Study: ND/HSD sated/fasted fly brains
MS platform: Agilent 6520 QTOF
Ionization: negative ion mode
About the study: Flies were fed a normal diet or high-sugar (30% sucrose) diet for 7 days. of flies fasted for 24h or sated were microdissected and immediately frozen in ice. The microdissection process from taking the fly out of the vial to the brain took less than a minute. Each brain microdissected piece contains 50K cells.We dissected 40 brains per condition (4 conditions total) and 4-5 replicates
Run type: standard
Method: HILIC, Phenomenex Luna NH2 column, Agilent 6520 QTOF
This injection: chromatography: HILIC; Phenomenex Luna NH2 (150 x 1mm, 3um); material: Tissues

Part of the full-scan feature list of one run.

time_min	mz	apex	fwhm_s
24.32	379.908	7.6e2	41
24.34	276.930	8.8e2	12
24.34	491.805	8.1e2	8
24.34	762.770	5.8e2	8
24.34	561.812	5.7e2	21
24.34	177.038	5.4e2	6
24.35	59.015	7.5e2	11
24.35	168.964	6.6e2	19
24.37	134.974	9.1e2	12
24.37	252.923	7.8e2	16
24.37	248.870	5.7e2	9
24.39	672.748	7.1e2	10
24.40	196.905	1.4e3	5
24.40	272.882	1.2e3	43
24.40	198.958	7.0e2	7
24.42	330.845	9.7e2	18
24.42	176.976	8.5e2	24
24.44	736.758	6.1e2	19
24.45	379.908	1.0e3	20
24.45	150.937	8.8e2	20
24.45	684.786	6.2e2	15
24.47	622.821	1.1e3	53
24.47	233.047	8.0e2	10
24.47	348.853	6.3e2	18
24.49	655.790	9.7e2	21
24.49	255.233	9.6e2	64
24.49	208.070	6.4e2	23
24.49	593.775	6.0e2	13
24.49	459.830	5.8e2	26
24.50	452.825	7.4e2	37
24.52	275.881	8.2e2	32
24.52	659.787	5.5e2	41
24.54	353.855	1.1e3	7
24.54	134.971	9.4e2	18
24.54	332.890	6.5e2	10
24.55	374.852	1.3e3	11
24.55	196.908	1.3e3	10
24.55	431.833	7.0e2	39
24.55	317.890	6.5e2	14
24.55	216.916	5.7e2	39
24.55	544.843	5.5e2	22
24.57	276.880	8.0e2	11
24.59	319.887	7.4e2	61
24.59	215.914	5.3e2	12
24.60	413.824	1.4e3	11
24.60	276.931	9.0e2	7
24.60	491.797	6.1e2	34
24.62	371.866	1.2e3	15
24.62	253.018	6.8e2	38
24.64	337.064	6.0e2	17
24.64	701.794	5.9e2	46
24.65	551.813	9.0e2	8
24.65	94.982	8.4e2	13
24.65	198.954	8.3e2	38
24.67	431.833	7.8e2	8
24.67	708.778	6.9e2	15
24.67	283.266	5.7e2	8
24.69	354.858	1.2e3	19
24.69	291.085	5.9e2	39
24.70	491.802	7.8e2	37
24.70	597.812	6.4e2	33
24.70	561.805	6.1e2	24
24.70	654.745	5.9e2	6
24.70	392.857	5.9e2	15
24.72	613.786	8.0e2	53
24.72	255.235	7.6e2	6
24.74	330.906	1.1e3	45
24.75	254.955	8.8e2	14
24.75	502.841	7.9e2	38
24.77	596.803	1.4e3	6
24.77	366.886	6.1e2	11
24.77	684.793	5.7e2	24
24.77	538.800	5.5e2	22
24.79	595.796	1.0e3	16
24.79	417.872	6.0e2	11
24.79	942.713	6.0e2	72
24.80	252.924	8.8e2	25
24.82	544.844	6.7e2	55
24.82	390.860	6.0e2	12
24.84	314.894	1.1e3	26
24.84	614.784	6.6e2	27
24.84	345.009	6.2e2	12
24.84	623.816	5.8e2	14
24.85	413.874	1.3e3	5
24.85	432.828	7.5e2	21
24.85	597.823	6.8e2	16
24.85	197.039	6.5e2	22
24.87	356.847	8.6e2	6
24.89	759.761	1.0e3	13
24.89	762.764	5.9e2	53
24.89	598.818	5.5e2	17
24.90	699.792	7.2e2	20
24.90	621.823	6.7e2	133
24.90	786.757	6.7e2	131
24.90	248.972	6.2e2	43
24.90	555.810	5.7e2	32
24.90	271.877	5.4e2	15
24.92	432.835	7.2e2	8
24.92	452.820	6.8e2	11
24.92	235.921	6.5e2	20
